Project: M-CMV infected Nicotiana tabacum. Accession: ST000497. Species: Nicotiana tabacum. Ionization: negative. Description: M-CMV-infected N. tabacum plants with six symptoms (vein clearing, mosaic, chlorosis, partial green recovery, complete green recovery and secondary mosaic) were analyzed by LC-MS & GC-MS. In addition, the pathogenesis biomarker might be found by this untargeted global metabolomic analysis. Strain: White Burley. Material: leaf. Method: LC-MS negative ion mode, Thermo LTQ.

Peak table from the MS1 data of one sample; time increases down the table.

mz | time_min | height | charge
670.9 | 0.66 | 2.8e3 | -
873.6 | 0.66 | 2.8e3 | -
758.3 | 0.66 | 2.7e3 | -
825.0 | 0.66 | 2.6e3 | -
469.8 | 0.66 | 2.6e3 | -
750.8 | 0.66 | 2.5e3 | -
807.0 | 0.66 | 2.3e3 | -
870.7 | 0.66 | 2.3e3 | -
826.0 | 0.66 | 2.3e3 | -
760.8 | 0.66 | 2.3e3 | -
947.5 | 0.66 | 2.2e3 | -
904.8 | 0.66 | 2.2e3 | -
926.0 | 0.66 | 2.2e3 | -
912.7 | 0.66 | 2.2e3 | -
763.7 | 0.66 | 2.2e3 | -
752.8 | 0.66 | 2.2e3 | -
699.3 | 0.66 | 2.1e3 | -
890.7 | 0.66 | 2.0e3 | -
330.1 | 0.66 | 1.8e3 | -
570.8 | 0.66 | 1.8e3 | -
948.9 | 0.66 | 1.8e3 | -
796.8 | 0.66 | 1.8e3 | -
740.2 | 0.66 | 1.7e3 | -
885.5 | 0.66 | 1.4e3 | -
386.9 | 0.67 | 5.0e3 | -
735.0 | 0.67 | 5.0e3 | -
510.8 | 0.67 | 4.7e3 | -
358.2 | 0.67 | 4.5e3 | -
280.1 | 0.67 | 4.5e3 | -
323.9 | 0.67 | 4.4e3 | -
423.9 | 0.67 | 3.8e3 | -
441.9 | 0.67 | 3.6e3 | -
448.0 | 0.67 | 3.4e3 | -
808.1 | 0.67 | 3.4e3 | -
787.7 | 0.67 | 3.3e3 | -
470.9 | 0.67 | 3.2e3 | -
422.9 | 0.67 | 3.0e3 | -
858.5 | 0.67 | 3.0e3 | -
895.6 | 0.67 | 2.9e3 | -
815.9 | 0.67 | 2.9e3 | -
512.0 | 0.67 | 2.7e3 | -
757.5 | 0.67 | 2.6e3 | -
510.0 | 0.67 | 2.5e3 | -
894.2 | 0.67 | 2.5e3 | -
956.9 | 0.67 | 2.4e3 | -
836.8 | 0.67 | 2.4e3 | -
845.1 | 0.67 | 2.3e3 | -
829.7 | 0.67 | 2.3e3 | -
942.0 | 0.67 | 2.0e3 | -
658.0 | 0.67 | 1.9e3 | -
919.2 | 0.67 | 1.7e3 | -
542.8 | 0.67 | 1.6e3 | -
861.5 | 0.67 | 1.6e3 | -
626.9 | 0.67 | 1.6e3 | -
395.1 | 0.68 | 4.8e3 | -
379.1 | 0.68 | 4.7e3 | -
83.0 | 0.68 | 4.4e3 | -
368.9 | 0.68 | 4.1e3 | -
380.2 | 0.68 | 4.0e3 | -
347.9 | 0.68 | 3.8e3 | -
629.0 | 0.68 | 3.7e3 | 1
435.0 | 0.68 | 3.6e3 | -
116.2 | 0.68 | 3.6e3 | -
336.1 | 0.68 | 3.6e3 | -
382.1 | 0.68 | 3.4e3 | -
328.9 | 0.68 | 3.0e3 | -
621.1 | 0.68 | 2.7e3 | -
614.0 | 0.68 | 2.4e3 | -
823.0 | 0.68 | 2.3e3 | -
620.0 | 0.68 | 2.2e3 | -
658.9 | 0.68 | 2.1e3 | -
999.1 | 0.68 | 2.0e3 | -
672.1 | 0.68 | 1.9e3 | -
612.3 | 0.68 | 1.9e3 | -
456.9 | 0.68 | 1.8e3 | -
561.2 | 0.68 | 1.8e3 | -
964.9 | 0.68 | 1.6e3 | -
390.0 | 0.68 | 1.4e3 | -
85.0 | 0.68 | 1.3e3 | -
387.9 | 0.69 | 4.8e3 | -
331.2 | 0.69 | 4.2e3 | -
598.0 | 0.69 | 3.8e3 | 1
406.0 | 0.69 | 3.6e3 | -
344.1 | 0.69 | 3.2e3 | -
174.3 | 0.69 | 3.1e3 | -
588.0 | 0.69 | 3.0e3 | -
432.1 | 0.69 | 2.6e3 | -
419.0 | 0.69 | 2.5e3 | -
613.0 | 0.69 | 2.4e3 | -
182.2 | 0.69 | 2.4e3 | -
428.1 | 0.69 | 1.9e3 | -
347.0 | 0.69 | 1.8e3 | -
559.2 | 0.69 | 1.6e3 | -
573.9 | 0.69 | 1.5e3 | -
493.9 | 0.69 | 1.3e3 | -
144.1 | 0.69 | 4.3e3 | -
113.1 | 0.69 | 3.8e3 | -
491.1 | 0.69 | 3.6e3 | -
591.1 | 0.69 | 3.0e3 | 1
318.4 | 0.69 | 3.0e3 | -
345.0 | 0.69 | 2.4e3 | -
583.9 | 0.69 | 2.2e3 | -
607.0 | 0.69 | 2.1e3 | -
81.0 | 0.69 | 2.0e3 | -
484.1 | 0.69 | 1.7e3 | -
407.0 | 0.69 | 1.7e3 | -
514.1 | 0.69 | 1.7e3 | -
482.0 | 0.69 | 1.4e3 | -
328.1 | 0.69 | 1.4e3 | -
207.2 | 0.70 | 3.8e3 | -
321.1 | 0.70 | 3.8e3 | -
111.1 | 0.70 | 3.7e3 | -
469.1 | 0.70 | 2.6e3 | -
543.9 | 0.70 | 2.1e3 | -
554.1 | 0.70 | 1.6e3 | -
429.0 | 0.70 | 1.5e3 | -
645.1 | 0.70 | 1.4e3 | -
531.7 | 0.70 | 1.1e3 | -
98.2 | 0.71 | 2.5e3 | -
487.1 | 0.71 | 1.3e3 | -
464.0 | 0.71 | 1.2e3 | -
327.0 | 0.71 | 1.1e3 | -
673.0 | 0.71 | 8.7e2 | -
558.6 | 0.71 | 8.2e2 | -
557.5 | 0.71 | 8.1e2 | -
128.1 | 0.72 | 5.2e3 | -
421.9 | 0.72 | 2.3e3 | -
563.9 | 0.72 | 1.9e3 | -
400.2 | 0.72 | 1.8e3 | -
566.0 | 0.72 | 1.7e3 | -
580.0 | 0.72 | 1.7e3 | -
519.0 | 0.72 | 1.5e3 | -
536.0 | 0.72 | 1.3e3 | -
602.0 | 0.72 | 1.1e3 | -
790.6 | 0.72 | 8.2e2 | -
298.9 | 0.72 | 4.6e3 | -
154.1 | 0.72 | 3.8e3 | -
212.1 | 0.72 | 3.7e3 | -
153.0 | 0.72 | 3.4e3 | -
241.1 | 0.72 | 2.6e3 | -
398.8 | 0.72 | 2.5e3 | -
338.9 | 0.72 | 2.2e3 | -
303.0 | 0.72 | 1.8e3 | -
571.0 | 0.72 | 8.9e2 | -
705.9 | 0.72 | 7.8e2 | -
256.7 | 0.73 | 4.4e3 | -
393.1 | 0.73 | 2.6e3 | -
297.0 | 0.73 | 2.6e3 | -
353.1 | 0.73 | 2.2e3 | -
362.1 | 0.73 | 1.9e3 | -
196.2 | 0.73 | 1.8e3 | -
445.8 | 0.73 | 1.6e3 | -
520.1 | 0.73 | 1.6e3 | -
139.1 | 0.73 | 1.5e3 | -
573.1 | 0.73 | 1.5e3 | -
460.0 | 0.73 | 1.4e3 | -
503.1 | 0.73 | 1.4e3 | -
290.1 | 0.73 | 1.4e3 | -
501.1 | 0.73 | 1.4e3 | -
314.1 | 0.73 | 1.3e3 | -
430.0 | 0.73 | 1.3e3 | -
668.8 | 0.73 | 1.1e3 | -
492.0 | 0.73 | 1.1e3 | -
436.2 | 0.73 | 1.1e3 | -
544.8 | 0.73 | 1.1e3 | -
444.9 | 0.73 | 1.1e3 | -
522.1 | 0.73 | 9.5e2 | -
80.3 | 0.73 | 8.7e2 | -
600.1 | 0.73 | 8.2e2 | -
562.8 | 0.73 | 7.8e2 | -
109.1 | 0.73 | 7.6e2 | -
458.1 | 0.73 | 7.6e2 | -
558.0 | 0.73 | 7.4e2 | -
354.2 | 0.74 | 4.9e3 | -
172.2 | 0.74 | 2.1e3 | -
459.0 | 0.74 | 1.3e3 | -
551.0 | 0.74 | 1.2e3 | -
617.1 | 0.74 | 1.1e3 | -
555.0 | 0.74 | 9.8e2 | -
312.0 | 0.74 | 9.3e2 | -
676.9 | 0.74 | 9.0e2 | -
613.5 | 0.74 | 9.0e2 | -
578.1 | 0.74 | 8.8e2 | -
550.0 | 0.74 | 8.8e2 | -
553.0 | 0.75 | 3.0e3 | -
498.8 | 0.75 | 2.6e3 | 1
536.9 | 0.75 | 2.4e3 | -
475.1 | 0.75 | 1.3e3 | -
592.2 | 0.75 | 1.2e3 | -
593.0 | 0.75 | 7.9e2 | -
461.0 | 0.76 | 3.5e3 | -
478.2 | 0.76 | 3.5e3 | -
492.9 | 0.76 | 3.4e3 | -
439.1 | 0.76 | 2.6e3 | -
473.2 | 0.76 | 2.5e3 | -
391.1 | 0.76 | 2.2e3 | -
534.2 | 0.76 | 1.9e3 | -
494.7 | 0.76 | 1.7e3 | -
296.2 | 0.76 | 1.4e3 | -
516.0 | 0.76 | 1.4e3 | -
521.0 | 0.76 | 1.2e3 | -
699.9 | 0.76 | 1.2e3 | -
577.0 | 0.76 | 1.1e3 | -
640.1 | 0.76 | 1.1e3 | -
637.0 | 0.76 | 9.3e2 | -
518.1 | 0.76 | 9.0e2 | -
545.1 | 0.76 | 8.6e2 | -
692.1 | 0.76 | 8.2e2 | -
748.0 | 0.76 | 7.2e2 | -
623.0 | 0.76 | 6.7e2 | -
334.9 | 0.76 | 5.1e3 | -
275.0 | 0.76 | 4.6e3 | -
316.1 | 0.76 | 3.9e3 | -
291.1 | 0.76 | 3.3e3 | -
614.9 | 0.76 | 1.7e3 | -
352.1 | 0.76 | 1.4e3 | -
376.0 | 0.76 | 1.2e3 | -
317.8 | 0.76 | 1.0e3 | -
653.3 | 0.76 | 1.0e3 | -
156.2 | 0.76 | 9.6e2 | -
607.4 | 0.76 | 9.0e2 | -
435.9 | 0.76 | 8.2e2 | -
608.2 | 0.76 | 7.2e2 | -
526.9 | 0.76 | 7.0e2 | -
730.2 | 0.76 | 6.2e2 | -
177.0 | 0.77 | 4.6e3 | -
159.1 | 0.77 | 4.0e3 | -
202.0 | 0.77 | 2.1e3 | -
532.5 | 0.77 | 1.5e3 | -
338.1 | 0.77 | 1.5e3 | -
240.1 | 0.78 | 2.4e3 | -
278.1 | 0.78 | 1.9e3 | -
340.0 | 0.78 | 1.3e3 | -
236.1 | 0.78 | 1.3e3 | -
313.1 | 0.78 | 9.8e2 | -
319.9 | 0.78 | 8.6e2 | -
496.1 | 0.78 | 7.9e2 | -
343.9 | 0.78 | 7.5e2 | -
411.9 | 0.78 | 6.7e2 | -
324.0 | 0.79 | 2.9e3 | -
380.0 | 0.79 | 1.6e3 | -
318.7 | 0.79 | 1.4e3 | -
400.0 | 0.79 | 9.3e2 | -
252.0 | 0.79 | 6.9e2 | -
294.0 | 0.79 | 5.7e2 | -
204.1 | 0.80 | 3.4e3 | -
178.2 | 0.80 | 2.3e3 | -
86.2 | 0.80 | 1.8e3 | -
448.8 | 0.80 | 6.2e2 | -
205.1 | 0.80 | 2.8e3 | -
257.0 | 0.81 | 1.1e3 | -
474.7 | 0.81 | 9.8e2 | -
564.9 | 0.81 | 9.7e2 | -
588.1 | 0.81 | 9.6e2 | -
626.0 | 0.81 | 8.0e2 | -
603.2 | 0.81 | 8.0e2 | -
526.4 | 0.81 | 7.4e2 | -
578.5 | 0.81 | 6.4e2 | -
466.1 | 0.81 | 6.1e2 | -
478.8 | 0.82 | 3.4e3 | -
759.2 | 0.82 | 2.7e3 | 1
477.0 | 0.82 | 2.4e3 | -
401.1 | 0.82 | 2.1e3 | -
788.9 | 0.82 | 2.1e3 | 1
463.0 | 0.82 | 1.8e3 | -
464.1 | 0.82 | 1.5e3 | -
496.7 | 0.82 | 1.4e3 | -
782.3 | 0.82 | 1.4e3 | 1
566.0 | 0.82 | 1.3e3 | -
767.2 | 0.82 | 1.2e3 | -
781.1 | 0.82 | 1.1e3 | -
604.3 | 0.82 | 8.0e2 | -
537.2 | 0.82 | 7.2e2 | -
825.0 | 0.82 | 6.5e2 | -
418.9 | 0.83 | 4.4e3 | -
440.7 | 0.83 | 4.3e3 | -
377.1 | 0.83 | 4.2e3 | -
727.2 | 0.83 | 3.6e3 | 1
745.3 | 0.83 | 3.5e3 | 1
409.1 | 0.83 | 2.1e3 | -
528.1 | 0.83 | 1.9e3 | 1
519.1 | 0.83 | 9.2e2 | -
545.3 | 0.83 | 8.5e2 | -
938.8 | 0.83 | 7.2e2 | -
140.1 | 0.83 | 5.6e2 | -
820.9 | 0.83 | 5.6e2 | -
648.0 | 0.83 | 5.5e2 | -
234.1 | 0.84 | 1.4e3 | -
442.5 | 0.84 | 6.0e2 | -
541.1 | 0.84 | 5.5e2 | -
414.2 | 0.84 | 6.9e2 | -
263.0 | 0.84 | 6.1e2 | -
299.2 | 0.85 | 6.1e2 | -
352.3 | 0.85 | 5.1e2 | -
360.1 | 0.86 | 7.0e2 | -
373.0 | 0.86 | 5.7e2 | -
665.2 | 0.86 | 5.1e2 | -
277.8 | 0.87 | 5.9e2 | -
311.0 | 0.88 | 3.0e3 | 1
260.2 | 0.88 | 1.8e3 | -
333.0 | 0.88 | 1.1e3 | 1
237.9 | 0.88 | 7.9e2 | -
331.1 | 0.88 | 5.9e2 | -
349.0 | 0.88 | 5.3e2 | -
309.1 | 0.89 | 2.0e3 | -
260.0 | 0.89 | 2.7e3 | -
303.9 | 0.89 | 2.1e3 | -
357.0 | 0.89 | 5.6e2 | -
178.1 | 0.90 | 2.6e3 | -
265.0 | 0.90 | 2.5e3 | -
215.1 | 0.90 | 1.5e3 | -
200.2 | 0.92 | 1.6e3 | -
307.1 | 0.93 | 9.9e2 | -
234.0 | 0.94 | 1.0e3 | -
329.1 | 0.94 | 5.0e3 | 1
688.9 | 0.95 | 5.6e2 | -
382.1 | 0.96 | 1.4e3 | 1
536.2 | 0.96 | 7.9e2 | 1
317.7 | 0.97 | 5.1e2 | -
278.3 | 0.99 | 5.5e2 | -
236.1 | 1.00 | 7.6e2 | -
327.1 | 1.01 | 2.8e3 | 1
395.0 | 1.01 | 2.7e3 | 1
243.1 | 1.02 | 2.2e3 | -
503.2 | 1.02 | 1.1e3 | 1
176.3 | 1.02 | 9.3e2 | -
304.9 | 1.03 | 1.8e3 | 1
320.2 | 1.03 | 7.0e2 | -
393.1 | 1.04 | 1.3e3 | 1
194.0 | 1.06 | 1.2e3 | -
271.0 | 1.06 | 6.3e2 | -
267.0 | 1.06 | 2.8e3 | -
417.1 | 1.06 | 1.3e3 | 1
291.0 | 1.06 | 6.8e2 | -
459.1 | 1.06 | 5.8e2 | -
302.9 | 1.07 | 3.9e3 | 1
196.9 | 1.07 | 3.5e3 | -
477.2 | 1.07 | 3.1e3 | 1
401.1 | 1.07 | 2.2e3 | -
249.1 | 1.07 | 2.1e3 | -
493.2 | 1.07 | 2.0e3 | 1
236.9 | 1.07 | 2.0e3 | -
312.9 | 1.07 | 1.9e3 | -
359.1 | 1.07 | 1.9e3 | 1
338.1 | 1.07 | 1.8e3 | 1
235.0 | 1.07 | 1.7e3 | -
535.3 | 1.07 | 1.6e3 | 1
268.2 | 1.07 | 1.5e3 | -
403.1 | 1.07 | 1.4e3 | -
402.2 | 1.07 | 1.3e3 | -
479.2 | 1.07 | 1.3e3 | -
331.1 | 1.07 | 1.3e3 | -
669.3 | 1.07 | 1.1e3 | 1
405.1 | 1.07 | 1.1e3 | 1
537.3 | 1.07 | 1.0e3 | -
215.1 | 1.07 | 9.9e2 | -
404.2 | 1.07 | 9.9e2 | -
251.0 | 1.07 | 9.5e2 | -
371.2 | 1.07 | 8.6e2 | -
551.2 | 1.07 | 7.6e2 | -
325.1 | 1.07 | 7.2e2 | -
372.2 | 1.07 | 7.2e2 | -
337.2 | 1.07 | 6.8e2 | -
671.4 | 1.07 | 5.6e2 | -
694.4 | 1.07 | 5.5e2 | -
148.1 | 1.08 | 3.7e3 | -
202.0 | 1.08 | 2.8e3 | -
245.0 | 1.08 | 2.7e3 | -
308.0 | 1.08 | 2.5e3 | -
312.4 | 1.08 | 1.8e3 | -
397.0 | 1.08 | 1.1e3 | 1
206.1 | 1.08 | 1.0e3 | -
358.2 | 1.08 | 1.0e3 | -
419.1 | 1.08 | 5.9e2 | -
326.4 | 1.08 | 5.8e2 | -
727.1 | 1.08 | 5.7e2 | 1
269.0 | 1.09 | 2.0e3 | -
216.0 | 1.10 | 6.9e2 | -
373.2 | 1.11 | 2.0e3 | 1
437.2 | 1.11 | 9.0e2 | -
247.0 | 1.11 | 2.4e3 | -
297.1 | 1.11 | 1.6e3 | -
319.3 | 1.11 | 6.0e2 | -
259.1 | 1.12 | 1.1e3 | -
503.2 | 1.13 | 3.1e3 | 1
86.4 | 1.13 | 2.0e3 | -
257.1 | 1.15 | 1.3e3 | -
317.2 | 1.16 | 8.2e2 | -
188.1 | 1.17 | 2.1e3 | -
405.1 | 1.17 | 1.5e3 | -
313.0 | 1.17 | 1.3e3 | -
303.2 | 1.17 | 6.9e2 | -
496.0 | 1.17 | 6.4e2 | 1
346.1 | 1.17 | 6.1e2 | -
172.1 | 1.17 | 1.8e3 | -
96.2 | 1.17 | 1.5e3 | -
235.1 | 1.17 | 1.5e3 | -
295.0 | 1.17 | 1.2e3 | -
281.1 | 1.17 | 1.1e3 | -
302.1 | 1.17 | 1.1e3 | -
